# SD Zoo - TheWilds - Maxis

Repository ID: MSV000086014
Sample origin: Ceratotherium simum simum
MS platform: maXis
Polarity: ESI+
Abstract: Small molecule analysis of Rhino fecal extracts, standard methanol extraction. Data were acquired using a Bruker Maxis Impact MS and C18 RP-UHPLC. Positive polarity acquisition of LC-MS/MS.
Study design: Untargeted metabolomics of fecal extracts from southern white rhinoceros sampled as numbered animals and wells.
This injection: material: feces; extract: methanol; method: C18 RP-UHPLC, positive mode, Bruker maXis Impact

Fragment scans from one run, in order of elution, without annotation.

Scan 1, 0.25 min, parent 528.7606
174.8968[88]
196.8782[100]
212.8519[60]
234.9091[37]
252.9206[46]
270.9306[82]
314.7987[27]
350.8951[38]
412.7673[27]
527.1605[25]

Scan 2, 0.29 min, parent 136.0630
82.0403[10]
92.0266[22]
94.0405[6]
102.9277[4]
109.0509[4]
110.0359[25]
118.9214[44]
119.0359[100]
120.9382[4]
136.0625[49]

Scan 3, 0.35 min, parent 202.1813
84.0833[18]
85.0669[15]
102.0926[100]
103.0977[4]
123.1195[6]
128.1087[4]
136.9330[4]
144.1051[4]
146.1193[6]
202.1817[31]

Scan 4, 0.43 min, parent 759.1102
121.0665[22]
138.0924[24]
622.0291[100]
623.0295[15]

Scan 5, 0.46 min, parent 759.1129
121.0663[23]
138.0928[26]
622.0278[100]
623.0283[14]

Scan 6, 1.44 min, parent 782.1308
144.0817[100]
145.0854[10]
161.1090[14]
622.0290[14]
623.0388[5]

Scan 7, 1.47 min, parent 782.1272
144.0820[100]
145.0846[12]
161.1084[19]
622.0300[27]

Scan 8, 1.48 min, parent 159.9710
91.0590[6]
103.0559[6]
115.0546[14]
117.0582[25]
127.0566[6]
143.0747[41]
144.0472[8]
144.0821[100]
145.0858[7]
155.0621[7]

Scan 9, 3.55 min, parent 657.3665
180.0993[6]
182.0856[7]
247.0719[9]
253.0873[5]
267.1042[8]
325.0877[6]
339.0899[12]
340.0798[8]
615.2729[8]
657.3679[100]

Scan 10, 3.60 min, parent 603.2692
227.0601[17]
245.0711[35]
246.0741[4]
263.0817[64]
264.0845[8]
281.0939[4]
415.1648[100]
416.1677[18]
417.1701[4]
433.1779[4]

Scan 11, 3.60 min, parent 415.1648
171.0327[7]
209.0495[16]
227.0597[51]
228.0647[5]
245.0706[100]
246.0723[12]
263.0810[69]
264.0853[5]
413.2553[5]
415.1662[5]

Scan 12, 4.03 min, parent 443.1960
223.0640[13]
241.0755[55]
242.0794[9]
259.0876[100]
260.0857[12]
277.0981[91]
278.1017[11]
295.1122[7]
302.1983[6]
443.1968[11]

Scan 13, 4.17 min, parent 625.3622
393.9705[4]
468.2520[7]
477.9904[4]
540.0071[13]
558.0179[5]
593.3327[5]
622.0290[100]
623.0323[25]

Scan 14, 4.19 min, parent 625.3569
455.9872[3]
468.2505[3]
477.9898[5]
540.0070[14]
541.0108[3]
558.0169[5]
622.0275[100]
623.0308[25]

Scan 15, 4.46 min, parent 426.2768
83.0874[8]
122.0961[14]
137.0599[9]
237.1086[10]
272.1549[8]
300.1802[15]
301.1926[100]
302.1941[8]
311.1835[7]
426.2740[51]

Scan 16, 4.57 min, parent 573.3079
123.0433[10]
241.1701[11]
243.1848[28]
255.1870[100]
256.1910[26]
313.1235[16]
389.2434[14]
555.2978[34]
556.2974[10]
573.3057[35]

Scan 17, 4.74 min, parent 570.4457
142.1242[15]
244.2368[29]
251.1251[10]
371.2021[10]
432.1900[14]
433.1990[15]
465.3670[12]
552.4407[29]
553.4434[12]
570.4457[100]

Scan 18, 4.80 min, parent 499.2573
181.0837[8]
251.0958[11]
267.1204[5]
269.1078[45]
287.1183[62]
288.1215[9]
305.1283[100]
306.1298[16]
323.1348[8]
499.2632[19]

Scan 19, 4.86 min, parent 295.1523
91.0550[3]
137.0959[3]
139.0072[3]
149.0560[4]
237.1105[6]
239.0587[6]
259.0652[5]
264.0524[13]
279.0742[100]
280.0774[8]

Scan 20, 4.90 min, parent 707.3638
197.0780[6]
290.1052[12]
292.1179[6]
397.1718[8]
439.1859[11]
564.2711[7]
582.2860[35]
583.2896[14]
595.3507[7]
707.3655[100]

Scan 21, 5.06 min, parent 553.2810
255.1860[32]
267.1527[13]
298.2520[17]
387.2319[50]
388.2365[46]
389.2400[11]
418.2166[8]
432.1954[42]
538.4178[29]
553.2802[100]

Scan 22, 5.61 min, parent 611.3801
120.0805[28]
190.1607[64]
197.1288[13]
213.1329[14]
219.1500[22]
243.1348[38]
248.1683[10]
365.2430[100]
366.2491[28]
609.3399[11]

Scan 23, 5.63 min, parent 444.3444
70.0660[14]
115.0885[100]
116.0711[45]
133.1005[45]
147.1197[14]
149.1336[15]
172.1097[40]
173.0953[14]
189.1647[14]
444.3448[17]

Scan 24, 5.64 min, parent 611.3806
109.1022[9]
120.0830[32]
190.1609[69]
219.1515[25]
243.1335[41]
248.1648[10]
330.2124[10]
365.2444[100]
366.2507[28]
609.3428[19]

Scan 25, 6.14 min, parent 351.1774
105.0721[8]
119.0860[12]
237.1137[15]
293.1336[23]
297.0415[100]
303.2703[17]
304.2755[10]
331.2646[20]
349.2044[12]
351.1797[10]

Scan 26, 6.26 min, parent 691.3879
237.1114[3]
307.1277[3]
407.1739[3]
462.2571[3]
506.2496[3]
534.3208[3]
619.3298[13]
620.3353[5]
689.3828[3]
691.3887[100]

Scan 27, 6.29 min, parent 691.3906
181.0894[5]
195.0999[4]
222.1116[5]
237.1123[5]
379.1912[4]
462.2644[7]
506.2568[8]
619.3340[23]
620.3406[7]
691.3886[100]

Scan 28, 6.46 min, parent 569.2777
123.0453[5]
137.0590[8]
181.0849[9]
193.0810[5]
195.1002[7]
253.1033[5]
295.1527[4]
567.2579[10]
567.4279[4]
569.2740[100]

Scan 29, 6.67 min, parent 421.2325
97.0645[6]
123.0401[5]
123.0756[5]
146.9823[44]
203.0460[11]
221.0545[27]
321.1441[50]
322.1420[7]
419.1836[17]
421.2313[100]

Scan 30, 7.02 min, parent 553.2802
237.1101[4]
522.2277[27]
523.2350[16]
523.2680[15]
524.2329[5]
524.2692[6]
525.2832[8]
551.2660[95]
551.3591[18]
553.2833[100]

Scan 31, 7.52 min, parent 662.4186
222.1112[7]
263.1397[3]
462.2580[10]
476.2751[22]
477.2786[6]
534.3115[5]
548.3315[7]
589.3577[48]
590.3597[18]
662.4180[100]

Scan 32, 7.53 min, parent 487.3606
111.0810[3]
123.0442[4]
133.1017[16]
149.1012[6]
153.0909[4]
181.0844[4]
209.0778[5]
223.0960[3]
235.1292[3]
487.3614[100]

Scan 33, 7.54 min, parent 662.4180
222.1116[6]
335.1955[4]
462.2601[11]
476.2745[17]
477.2792[5]
534.3157[5]
548.3309[8]
589.3579[50]
590.3629[18]
662.4177[100]

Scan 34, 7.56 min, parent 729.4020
388.2207[6]
389.2029[32]
488.2718[27]
611.3395[11]
627.3378[8]
661.4149[100]
662.4163[31]
663.4222[12]
683.3974[28]
684.3975[6]

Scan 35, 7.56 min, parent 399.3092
109.1047[6]
123.0418[10]
137.0590[10]
209.0803[5]
237.1102[4]
295.1503[4]
340.3631[4]
343.2309[4]
397.1828[4]
399.3081[100]

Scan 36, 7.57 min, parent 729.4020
389.2033[41]
488.2697[29]
489.2726[10]
520.3337[10]
611.3427[14]
661.4139[100]
662.4189[40]
663.4203[13]
683.3987[28]
684.4009[13]

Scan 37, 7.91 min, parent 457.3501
123.0428[13]
123.0837[9]
137.0590[12]
181.0843[10]
197.0874[7]
211.0964[6]
237.1132[9]
267.1229[8]
385.1930[7]
457.3504[100]

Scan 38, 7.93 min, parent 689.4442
137.0596[4]
181.0870[3]
237.1118[4]
256.1235[3]
295.1512[4]
490.2904[8]
491.2854[3]
603.3710[15]
604.3785[4]
689.4468[100]

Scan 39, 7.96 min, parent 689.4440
195.1013[5]
205.0863[5]
237.1069[12]
291.1520[5]
295.1580[5]
311.1455[5]
490.2903[10]
603.3743[9]
604.3864[7]
689.4470[100]

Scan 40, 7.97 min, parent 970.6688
113.0602[4]
140.0703[4]
237.1103[5]
970.6658[100]

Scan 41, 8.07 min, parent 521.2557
123.0436[6]
179.0697[4]
193.0854[4]
223.0958[4]
237.1147[6]
449.2687[7]
493.2630[5]
518.3851[5]
519.2583[17]
521.2563[100]

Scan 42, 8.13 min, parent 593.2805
311.1481[3]
447.2103[2]
460.2177[2]
533.2556[13]
534.2584[8]
535.2745[2]
591.2853[2]
591.3196[2]
591.3884[2]
593.2761[100]

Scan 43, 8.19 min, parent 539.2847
123.0413[7]
181.0826[15]
195.1027[8]
209.0778[8]
235.1295[7]
237.1112[11]
251.1286[8]
295.1520[9]
536.2709[100]
537.2812[21]

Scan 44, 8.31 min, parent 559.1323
123.0426[29]
137.0577[13]
181.0868[10]
195.1001[10]
223.0637[10]
235.1332[11]
283.1144[10]
295.1528[15]
557.2881[10]
559.1315[100]

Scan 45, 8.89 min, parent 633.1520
123.0435[12]
181.0836[9]
211.0953[8]
237.1105[10]
255.1207[9]
295.1544[9]
329.1563[10]
329.2431[8]
385.1826[8]
633.1495[100]

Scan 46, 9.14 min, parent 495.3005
123.0431[11]
177.0891[6]
179.0682[10]
209.0800[11]
235.1309[7]
237.1123[14]
267.1228[6]
295.1523[11]
307.1532[7]
495.2989[100]

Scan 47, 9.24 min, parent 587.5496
123.0432[14]
137.0572[7]
181.0864[10]
195.1005[9]
237.1082[7]
251.1256[6]
269.1393[8]
311.1463[7]
585.2826[6]
587.5486[100]

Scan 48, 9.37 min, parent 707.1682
123.0409[12]
181.0869[4]
197.0831[6]
237.1109[4]
271.1179[5]
279.1242[4]
295.1530[5]
351.1774[5]
357.0706[4]
707.1674[100]

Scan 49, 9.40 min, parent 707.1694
123.0413[11]
137.0585[8]
197.0758[10]
211.0951[12]
237.1109[16]
251.1223[7]
327.1808[8]
329.1549[12]
705.3691[9]
707.1663[100]

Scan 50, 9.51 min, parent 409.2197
123.0435[36]
179.0701[68]
195.0991[22]
209.0774[19]
223.0947[45]
237.1115[100]
349.1651[20]
351.1760[31]
407.2024[26]
409.2178[22]

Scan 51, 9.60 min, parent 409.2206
123.0421[32]
179.0694[68]
193.0846[18]
209.0788[19]
223.0938[31]
237.1096[100]
349.1951[17]
351.1730[21]
407.1995[17]
409.2192[27]

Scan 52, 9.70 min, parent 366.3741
121.0632[48]
121.1030[27]
123.0415[44]
135.1183[30]
149.1336[31]
179.0683[55]
193.0850[29]
237.1095[100]
309.1696[36]
366.3740[27]

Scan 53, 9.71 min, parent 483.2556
123.0421[50]
179.0686[25]
181.0859[34]
193.0840[29]
195.1000[32]
235.1324[30]
237.1109[100]
295.1515[66]
481.2773[27]
483.2561[26]

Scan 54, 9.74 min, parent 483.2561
123.0444[43]
179.0689[30]
181.0836[38]
193.0854[25]
195.1001[41]
209.1162[26]
235.1310[25]
237.1102[100]
295.1519[45]
481.2647[37]

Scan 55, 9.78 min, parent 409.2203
123.0423[39]
177.0901[25]
179.0690[73]
179.1061[34]
181.0827[27]
195.0983[31]
223.0929[35]
237.1111[100]
351.1761[34]
409.2164[54]

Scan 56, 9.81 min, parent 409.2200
123.0431[28]
179.0694[48]
181.0842[21]
195.1008[28]
223.0944[20]
237.1111[100]
351.1771[27]
407.2077[22]
407.2432[17]
409.2216[28]

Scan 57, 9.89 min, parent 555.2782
123.0440[100]
181.0828[36]
193.0853[40]
195.1011[58]
197.0791[33]
209.0788[33]
237.1121[89]
251.1263[37]
255.1199[36]
295.1532[39]

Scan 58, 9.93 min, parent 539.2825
123.0419[51]
181.0845[43]
193.0831[28]
195.0993[36]
209.0783[27]
237.1105[100]
251.1278[36]
282.2808[33]
295.1530[67]
539.2761[33]

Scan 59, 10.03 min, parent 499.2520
123.0422[71]
137.0589[51]
179.0695[43]
181.0848[67]
195.0996[51]
197.0782[39]
209.0782[34]
237.1111[100]
295.1535[45]
309.1656[38]

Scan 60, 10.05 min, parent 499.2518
123.0428[100]
137.0574[31]
179.0688[35]
181.0861[50]
195.0999[34]
235.1305[29]
237.1098[93]
251.1258[33]
295.1516[34]
497.2732[40]

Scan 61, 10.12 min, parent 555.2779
123.0424[76]
137.0586[32]
177.0901[31]
181.0850[58]
193.0848[32]
195.1005[43]
237.1111[100]
251.1273[30]
295.1510[56]
311.1471[34]

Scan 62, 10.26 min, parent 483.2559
123.0425[45]
179.0705[36]
181.0838[35]
195.0995[36]
209.0796[25]
235.1319[30]
237.1113[100]
238.1146[25]
251.1272[29]
295.1518[48]

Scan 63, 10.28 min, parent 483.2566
123.0423[57]
137.0589[33]
179.0695[41]
181.0849[49]
195.1004[38]
209.0783[32]
223.0950[33]
235.1308[30]
237.1103[100]
295.1514[88]

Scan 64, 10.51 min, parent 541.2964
123.0437[54]
179.0695[36]
181.0851[36]
195.1014[43]
223.0946[31]
237.1115[100]
295.1510[57]
353.1929[28]
539.2825[32]
541.2970[28]

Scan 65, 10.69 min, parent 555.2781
123.0438[100]
137.0581[43]
181.0838[53]
195.0985[49]
235.1320[35]
237.1121[89]
251.1272[38]
295.1518[59]
309.1649[36]
311.1487[40]

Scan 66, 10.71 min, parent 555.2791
123.0422[100]
181.0847[73]
193.0873[39]
195.1012[41]
197.0784[34]
209.0815[38]
237.1129[85]
251.1248[42]
295.1515[37]
311.1482[35]

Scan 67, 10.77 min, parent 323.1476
177.0909[19]
179.0689[23]
193.0874[18]
219.0998[21]
235.1330[47]
237.1108[22]
265.1047[69]
267.1214[33]
321.1662[20]
323.1463[100]

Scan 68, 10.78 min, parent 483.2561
123.0425[53]
137.0608[21]
179.0678[23]
181.0862[25]
193.0841[28]
195.1002[36]
237.1103[100]
295.1509[53]
311.1489[21]
483.2589[28]

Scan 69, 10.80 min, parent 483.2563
123.0425[70]
179.0692[35]
181.0847[44]
193.0831[35]
195.1004[46]
235.1321[31]
237.1109[100]
295.1521[61]
351.1787[27]
483.2543[32]

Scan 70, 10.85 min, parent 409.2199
123.0427[38]
177.0889[32]
179.0700[96]
181.0844[27]
195.0987[34]
223.0959[36]
237.1105[100]
351.1794[48]
407.2047[34]
409.2210[90]

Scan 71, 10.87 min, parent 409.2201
123.0425[30]
179.0687[59]
179.1054[21]
181.0838[19]
195.1007[25]
223.0950[40]
237.1106[100]
351.1772[31]
407.2031[25]
409.2179[37]

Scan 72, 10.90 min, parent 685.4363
123.0419[7]
137.0583[5]
181.0848[5]
209.0809[5]
226.9528[6]
237.1100[7]
295.1525[4]
381.1890[5]
385.1824[6]
685.4360[100]

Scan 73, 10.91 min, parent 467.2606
123.0421[47]
181.0854[26]
195.1004[45]
209.0811[33]
223.0967[42]
235.1312[28]
237.1105[100]
295.1518[58]
465.2420[25]
467.2619[42]

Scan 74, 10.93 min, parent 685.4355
123.0429[5]
181.0839[3]
197.0783[3]
209.0793[4]
226.9532[4]
237.1094[5]
311.1463[3]
325.1636[3]
329.1569[3]
685.4355[100]

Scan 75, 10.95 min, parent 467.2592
123.0426[69]
179.0681[35]
193.0856[34]
195.1005[57]
209.0785[61]
235.1323[39]
237.1106[100]
295.1517[56]
465.2419[49]
467.2618[37]

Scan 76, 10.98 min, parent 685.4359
123.0427[3]
137.0581[1]
195.1015[2]
209.0786[2]
226.9536[2]
237.1105[3]
255.1214[1]
295.1544[2]
369.1876[1]
685.4352[100]

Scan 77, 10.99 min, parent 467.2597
123.0421[55]
179.0695[43]
195.1016[36]
223.0950[49]
235.1331[47]
237.1103[100]
251.1265[34]
295.1541[60]
465.2407[36]
467.2607[35]

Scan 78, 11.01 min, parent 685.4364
123.0435[3]
137.0580[2]
181.0874[2]
197.0791[3]
209.0793[2]
237.1103[4]
255.1221[2]
295.1508[2]
323.1485[2]
685.4355[100]

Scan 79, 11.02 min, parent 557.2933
123.0434[76]
137.0592[45]
181.0839[100]
195.1007[54]
226.9506[42]
237.1115[83]
295.1513[58]
309.1668[41]
311.1463[57]
557.2949[45]

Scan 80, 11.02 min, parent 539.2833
123.0417[67]
181.0847[79]
195.1006[49]
209.0801[34]
235.1310[51]
237.1098[100]
251.1236[33]
295.1540[64]
351.1793[38]
539.2814[40]

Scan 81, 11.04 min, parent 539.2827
181.0840[54]
195.1001[73]
209.0799[36]
223.0959[44]
235.1311[48]
237.1117[100]
251.1237[38]
267.1219[35]
293.1352[35]
295.1505[79]

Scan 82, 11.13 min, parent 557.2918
123.0425[100]
137.0584[48]
181.0843[82]
195.0999[45]
197.0802[52]
209.0798[40]
237.1101[95]
295.1537[64]
311.1487[44]
557.2914[40]

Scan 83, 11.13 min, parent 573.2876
123.0429[100]
137.0576[37]
179.0699[33]
181.0827[52]
195.1016[40]
197.0799[43]
237.1107[56]
251.1258[36]
295.1535[49]
311.1471[32]

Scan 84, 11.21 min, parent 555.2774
123.0420[94]
137.0590[46]
181.0836[83]
195.0994[46]
197.0783[38]
221.1160[44]
237.1100[100]
251.1256[59]
295.1530[82]
311.1465[45]

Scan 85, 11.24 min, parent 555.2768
123.0428[84]
181.0850[63]
193.0853[36]
195.0996[59]
223.0938[39]
237.1095[100]
251.1268[60]
295.1522[51]
553.2983[35]
555.2806[45]

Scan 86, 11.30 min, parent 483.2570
123.0426[56]
137.0589[32]
179.0679[36]
181.0844[29]
193.0851[34]
195.1001[44]
235.1323[34]
237.1104[100]
251.1272[32]
295.1505[63]

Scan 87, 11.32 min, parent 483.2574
123.0428[65]
177.0891[22]
181.0849[42]
195.1015[34]
209.0804[28]
223.0947[22]
235.1306[27]
237.1113[100]
295.1526[54]
483.2556[25]

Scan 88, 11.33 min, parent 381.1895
123.0426[59]
179.0687[36]
181.0834[28]
193.0844[30]
195.0992[35]
209.0788[100]
223.0941[30]
237.1102[45]
321.1309[30]
381.1868[55]

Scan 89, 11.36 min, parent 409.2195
123.0425[46]
179.0673[97]
195.1008[36]
209.0788[25]
223.0959[36]
237.1099[100]
295.1512[25]
351.1789[48]
407.2066[33]
409.2184[60]

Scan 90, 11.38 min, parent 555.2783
123.0425[100]
137.0579[42]
179.0693[52]
181.0849[61]
195.0994[59]
209.0786[54]
237.1100[100]
251.1270[48]
295.1527[69]
311.1464[65]

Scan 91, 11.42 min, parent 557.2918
123.0428[66]
137.0582[38]
158.9645[42]
179.0705[39]
181.0849[67]
195.1013[61]
237.1113[100]
295.1521[67]
311.1483[39]
557.2979[40]

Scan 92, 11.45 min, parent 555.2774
123.0432[100]
137.0584[35]
181.0852[54]
193.0847[42]
195.0999[62]
226.9516[31]
235.1311[35]
237.1119[80]
295.1534[41]
311.1462[34]

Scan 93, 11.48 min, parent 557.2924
90.9784[43]
123.0434[92]
158.9661[51]
179.0700[43]
181.0840[75]
195.1002[83]
197.0798[43]
237.1102[100]
295.1528[80]
311.1462[52]

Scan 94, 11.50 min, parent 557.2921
123.0427[100]
137.0581[43]
158.9648[37]
181.0849[79]
195.1015[60]
197.0797[50]
209.0793[43]
237.1129[72]
295.1524[64]
311.1465[44]

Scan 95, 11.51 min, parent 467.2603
123.0436[65]
179.0694[41]
195.1019[32]
209.0798[32]
223.0952[38]
237.1106[100]
293.1367[31]
295.1533[51]
465.2457[42]
467.2621[49]

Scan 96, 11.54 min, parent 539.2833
123.0432[59]
137.0580[32]
181.0854[54]
195.0995[49]
237.1119[100]
251.1246[34]
282.2810[60]
295.1508[64]
351.1798[31]
537.2624[33]

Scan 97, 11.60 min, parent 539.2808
123.0427[41]
137.0575[50]
179.0679[43]
193.0841[45]
195.1007[64]
235.1308[54]
237.1112[100]
251.1264[53]
282.2797[61]
295.1529[66]

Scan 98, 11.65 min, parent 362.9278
90.9782[100]
123.0438[16]
158.9648[78]
179.0668[28]
193.0839[31]
237.1091[22]
305.1367[20]
305.2117[17]
307.1519[27]
361.2394[24]

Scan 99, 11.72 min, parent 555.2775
123.0433[81]
158.9656[37]
179.0687[36]
181.0854[78]
195.1007[63]
235.1308[40]
237.1108[100]
251.1276[58]
295.1517[76]
311.1457[44]

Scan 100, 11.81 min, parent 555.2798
123.0428[81]
137.0578[30]
181.0850[57]
193.0859[37]
195.1005[47]
209.0800[32]
237.1120[100]
251.1259[42]
295.1532[53]
311.1486[30]

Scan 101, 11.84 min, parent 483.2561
123.0422[49]
179.0705[26]
181.0852[39]
195.1004[32]
209.0790[24]
235.1324[23]
237.1108[100]
251.1279[23]
295.1526[52]
481.2426[24]

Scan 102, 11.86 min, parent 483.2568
123.0416[59]
179.0685[33]
181.0839[42]
195.1013[41]
209.0793[29]
223.0962[26]
235.1315[33]
237.1105[100]
295.1511[67]
353.1953[28]

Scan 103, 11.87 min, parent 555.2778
123.0432[79]
181.0850[59]
193.0843[45]
195.0988[38]
209.0775[32]
237.1100[100]
251.1243[30]
295.1511[70]
309.1669[42]
311.1467[31]

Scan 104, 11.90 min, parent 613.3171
123.0429[56]
137.0580[36]
181.0866[66]
193.0861[34]
195.1002[47]
197.0793[48]
237.1109[100]
251.1268[35]
295.1518[58]
613.3163[36]

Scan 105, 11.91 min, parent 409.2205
123.0432[36]
179.0697[69]
181.0863[18]
195.1006[33]
205.0455[20]
223.0948[24]
237.1105[100]
351.1785[24]
407.2036[19]
409.2228[38]

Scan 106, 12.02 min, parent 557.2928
123.0424[87]
137.0590[36]
158.9645[37]
179.0679[36]
181.0856[78]
195.1001[55]
235.1327[36]
237.1105[100]
295.1533[51]
311.1465[37]
